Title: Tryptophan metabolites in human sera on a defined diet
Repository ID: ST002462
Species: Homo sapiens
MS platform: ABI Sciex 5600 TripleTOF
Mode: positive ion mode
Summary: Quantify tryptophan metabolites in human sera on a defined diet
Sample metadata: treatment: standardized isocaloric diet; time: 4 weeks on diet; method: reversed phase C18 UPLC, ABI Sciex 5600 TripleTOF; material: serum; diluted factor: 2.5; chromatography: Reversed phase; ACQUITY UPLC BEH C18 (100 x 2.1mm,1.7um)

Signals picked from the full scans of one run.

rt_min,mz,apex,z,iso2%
18.48,341.205,9.9e1,-,-
18.48,105.079,7.8e1,-,-
18.48,81.076,7.8e1,-,-
18.48,368.380,6.1e1,-,-
18.48,111.090,5.5e1,-,-
18.48,295.260,5.0e1,-,-
18.48,372.362,4.8e1,-,-
18.48,97.072,4.3e1,-,-
18.48,158.169,3.9e1,-,-
18.52,394.346,1.1e2,-,-
18.52,433.383,8.7e1,-,-
18.52,296.330,8.6e1,-,-
18.52,336.167,8.2e1,-,-
18.52,420.372,7.6e1,-,-
18.55,123.092,4.5e1,-,-
18.59,485.385,1.0e2,-,-
18.59,381.793,5.7e1,-,-
18.63,136.125,1.7e2,-,-
18.63,164.160,8.9e1,-,-
18.63,229.168,7.7e1,-,-
18.63,295.186,7.4e1,-,-
18.63,280.269,6.0e1,-,-
18.63,255.259,5.6e1,-,-
18.63,366.415,5.2e1,-,-
18.67,495.465,4.8e2,-,-
18.67,479.391,4.7e2,-,-
18.67,467.429,4.0e2,-,-
18.67,367.379,3.9e2,-,-
18.67,491.433,3.8e2,-,-
18.67,489.415,3.4e2,1,-
18.67,400.813,2.9e2,-,-
18.67,449.418,2.9e2,-,-
18.67,371.356,2.2e2,-,-
18.67,408.301,2.2e2,-,-
18.67,349.225,2.2e2,-,-
18.67,406.300,2.2e2,2,-
18.67,279.124,2.0e2,-,-
18.67,395.380,2.0e2,-,-
18.67,401.389,1.8e2,-,-
18.67,372.313,1.7e2,-,-
18.67,356.337,1.7e2,-,-
18.67,189.185,1.6e2,-,-
18.67,408.797,1.5e2,-,-
18.67,370.857,1.4e2,-,-
18.67,475.439,1.3e2,-,-
18.67,291.302,1.3e2,-,-
18.67,393.256,1.2e2,-,-
18.67,435.435,1.1e2,-,-
18.67,402.391,1.1e2,-,-
18.67,413.374,1.0e2,-,-
18.67,325.243,1.0e2,-,-
18.67,355.328,9.0e1,-,-
18.67,388.303,8.9e1,-,-
18.67,363.318,8.7e1,-,-
18.67,367.215,8.7e1,-,-
18.67,355.151,8.5e1,-,-
18.67,226.204,8.4e1,-,-
18.67,327.117,8.2e1,-,-
18.67,422.387,6.4e1,-,-
18.67,255.226,6.3e1,-,-
18.67,306.196,5.9e1,-,-
18.67,253.173,5.8e1,-,-
18.67,179.126,5.1e1,-,-
18.71,487.420,1.9e2,-,-
18.71,432.445,1.3e2,-,-
18.71,215.149,8.7e1,-,-
18.71,241.279,6.6e1,-,-
18.71,477.451,6.0e1,-,-
18.71,419.397,3.7e1,-,-
18.75,433.420,2.1e2,-,-
18.75,447.398,2.0e2,-,-
18.75,371.403,1.6e2,-,-
18.75,297.277,1.5e2,-,-
18.75,462.390,1.4e2,-,-
18.75,400.311,1.1e2,-,-
18.75,358.175,9.4e1,-,-
18.75,496.398,8.9e1,-,-
18.75,280.194,8.5e1,-,-
18.75,408.296,8.2e1,-,-
18.75,335.259,7.4e1,-,-
18.75,231.204,5.3e1,-,-
18.78,395.435,2.0e2,-,-
18.78,282.283,1.5e2,-,-
18.78,383.338,1.4e2,-,-
18.78,261.158,1.3e2,-,-
18.78,273.197,9.9e1,-,-
18.78,377.422,7.3e1,-,-
18.78,240.222,6.5e1,-,-
18.78,331.250,6.0e1,-,-
18.78,88.119,4.9e1,-,-
18.82,447.438,4.6e2,-,-
18.82,457.410,3.1e2,-,-
18.82,405.421,3.1e2,-,-
18.82,303.251,3.0e2,-,-
18.82,415.323,2.8e2,-,-
18.82,391.823,2.6e2,-,-
18.82,443.389,1.9e2,-,-
18.82,341.133,1.8e2,-,-
18.82,386.810,1.8e2,-,-
18.82,473.408,1.8e2,-,-
18.82,320.234,1.8e2,-,-
18.82,351.297,1.6e2,-,-
18.82,359.334,1.5e2,-,-
18.82,277.248,1.5e2,-,-
18.82,420.808,1.5e2,2,-
18.82,420.371,1.4e2,-,-
18.82,275.195,1.4e2,-,-
18.82,429.370,1.3e2,-,-
18.82,167.050,1.1e2,-,-
18.82,480.394,8.9e1,-,-
18.82,97.110,8.0e1,-,-
18.82,255.263,7.1e1,-,-
18.82,265.206,5.6e1,-,-
18.86,371.146,1.1e2,-,-
18.86,199.115,8.6e1,-,-
18.86,285.315,7.2e1,-,-
18.86,345.250,6.2e1,-,-
18.86,269.165,5.0e1,-,-
18.90,220.205,9.8e1,-,-
18.90,435.436,9.0e1,-,-
18.90,363.226,8.7e1,-,-
18.90,178.177,6.7e1,-,-
18.90,280.266,6.3e1,-,-
18.94,188.074,9.9e1,-,-
18.94,264.270,7.7e1,-,-
18.94,185.135,7.1e1,-,-
18.94,267.152,5.5e1,-,-
18.98,431.439,5.6e2,-,-
18.98,429.425,5.5e2,-,-
18.98,390.819,5.3e2,-,-
18.98,319.232,5.0e2,-,-
18.98,430.431,3.1e2,-,-
18.98,411.314,2.8e2,-,-
18.98,385.325,2.7e2,-,-
18.98,384.373,2.6e2,-,-
18.98,403.829,2.5e2,2,-
18.98,441.350,2.2e2,-,-
18.98,397.428,1.9e2,-,-
18.98,463.392,1.7e2,-,-
18.98,167.087,1.6e2,-,-
18.98,385.800,1.6e2,-,-
18.98,437.414,1.5e2,-,-
18.98,469.422,1.5e2,-,-
18.98,480.399,1.5e2,-,-
18.98,421.378,1.4e2,-,-
18.98,403.318,1.4e2,-,-
18.98,471.399,1.2e2,-,-
18.98,165.107,1.2e2,-,-
18.98,223.194,1.1e2,-,-
18.98,301.176,1.1e2,-,-
18.98,461.379,1.1e2,-,-
18.98,424.829,1.0e2,-,-
18.98,451.424,9.3e1,-,-
18.98,313.311,9.2e1,-,-
18.98,465.415,9.1e1,-,-
18.98,383.415,8.6e1,-,-
18.98,311.182,8.0e1,-,-
18.98,268.134,7.4e1,-,-
18.98,355.149,6.9e1,-,-
18.98,257.204,6.8e1,-,-
18.98,194.137,5.9e1,-,-
18.98,321.246,5.1e1,-,-
19.01,410.813,3.1e2,-,-
19.01,385.329,3.0e2,2,-
19.01,351.326,2.9e2,2,-
19.01,262.282,2.5e2,-,-
19.01,317.260,1.2e2,-,-
19.01,422.815,1.1e2,-,-
19.01,265.279,1.0e2,-,-
19.01,487.398,9.6e1,-,-
19.01,125.105,9.0e1,-,-
19.01,229.165,7.4e1,-,-
19.01,421.808,6.9e1,-,-
19.01,123.092,6.2e1,-,-
19.01,213.168,6.0e1,-,-
19.01,327.241,5.6e1,-,-
19.01,153.105,5.4e1,-,-
19.01,51.013,4.9e1,-,-
19.01,97.073,3.6e1,-,-
19.05,250.205,4.3e2,1,-
19.05,244.217,3.4e2,-,-
19.05,308.331,2.6e2,-,-
19.05,193.179,2.6e2,-,-
19.05,409.804,2.2e2,-,-
19.05,367.347,2.0e2,-,-
19.05,362.314,1.6e2,-,-
19.05,371.361,1.6e2,-,-
19.05,300.178,1.4e2,-,-
19.05,397.804,1.2e2,-,-
19.05,381.390,1.1e2,-,-
19.05,222.205,1.0e2,-,-
19.05,185.096,8.4e1,-,-
19.05,370.855,7.9e1,-,-
19.05,151.125,7.5e1,-,-
19.05,214.204,5.8e1,-,-
19.09,209.175,6.4e2,-,-
19.09,296.329,4.7e2,1,-
19.09,208.192,3.7e2,-,-
19.09,191.163,3.6e2,-,-
19.09,173.150,3.5e2,-,-
19.09,211.191,3.5e2,-,-
19.09,266.204,2.7e2,-,-
19.09,221.199,2.5e2,-,-
19.09,198.206,2.3e2,-,-
19.09,423.823,2.2e2,2,-
19.09,362.345,2.1e2,-,-
19.09,368.359,2.1e2,-,-
19.09,175.166,1.4e2,-,-
19.09,163.165,1.2e2,-,-
19.09,213.133,7.6e1,-,-
19.09,193.142,6.7e1,-,-
19.09,81.076,6.6e1,-,-
19.09,157.099,6.1e1,-,-
19.09,155.123,5.1e1,-,-
19.09,251.155,4.5e1,-,-
19.09,111.089,4.2e1,-,-
19.17,377.785,9.9e1,-,-
19.17,425.329,9.3e1,-,-
19.17,52.008,4.8e1,-,-
19.28,143.120,6.6e1,-,-
19.32,126.973,1.9e2,-,-
19.32,199.190,3.2e1,-,-
19.32,106.013,3.0e1,-,-
19.36,149.038,6.0e2,1,-
19.36,104.017,5.0e2,-,-
19.36,305.191,3.7e2,-,-
19.36,132.015,3.4e2,-,-
19.36,220.137,3.4e2,-,-
19.36,159.980,3.0e2,-,-
19.36,313.179,2.8e2,-,-
19.36,125.998,2.7e2,-,-
19.36,194.138,1.9e2,-,-
19.36,171.117,1.7e2,-,-
19.36,205.108,1.7e2,-,-
19.36,182.003,1.4e2,-,-
19.36,110.018,1.4e2,-,-
19.36,108.970,1.4e2,-,-
19.36,140.081,1.3e2,-,-
19.36,465.502,1.2e2,-,-
19.36,116.081,1.1e2,-,-
19.36,144.011,1.0e2,-,-
19.36,94.073,1.0e2,-,-
19.36,367.343,1.0e2,-,-
19.36,137.975,9.4e1,-,-
19.36,115.103,8.6e1,-,-
19.36,105.021,8.2e1,-,-
19.36,122.030,5.9e1,-,-
19.36,109.073,5.6e1,-,-
19.40,88.021,4.0e1,-,-
19.40,363.114,3.4e1,-,-
19.40,113.044,3.0e1,-,-
19.44,136.124,2.7e2,-,-
19.44,135.938,2.7e2,-,-
19.44,219.920,2.6e2,-,-
19.47,91.021,4.3e1,-,-
19.51,234.116,7.6e1,-,-
19.51,179.124,6.3e1,-,-
19.51,336.166,6.0e1,-,-
19.51,108.052,3.7e1,-,-
19.51,131.130,2.3e1,-,-
19.55,143.050,4.8e1,-,-
19.55,86.025,2.8e1,-,-
19.55,62.986,2.7e1,-,-
19.63,68.998,1.1e2,-,-
19.63,119.098,4.0e1,-,-
19.63,83.003,3.7e1,-,-
19.63,113.950,3.0e1,-,-
19.63,88.988,2.7e1,-,-
19.63,155.988,2.6e1,-,-
19.67,158.018,3.4e2,-,-
19.67,122.975,3.4e2,-,-
19.67,162.012,1.6e2,-,-
19.67,241.910,1.5e2,-,-
19.67,189.979,1.3e2,-,-
19.67,102.100,9.6e1,-,-
19.70,81.058,3.8e1,-,-
19.74,125.975,1.4e2,-,-
19.74,107.001,1.2e2,-,-
19.82,116.986,5.9e2,-,-
19.82,102.021,5.1e2,-,-
19.82,203.074,4.1e2,-,-
19.82,132.077,3.3e2,-,-
19.82,84.051,2.7e2,-,-
19.82,279.124,2.4e2,-,-
19.82,53.846,1.6e2,-,-
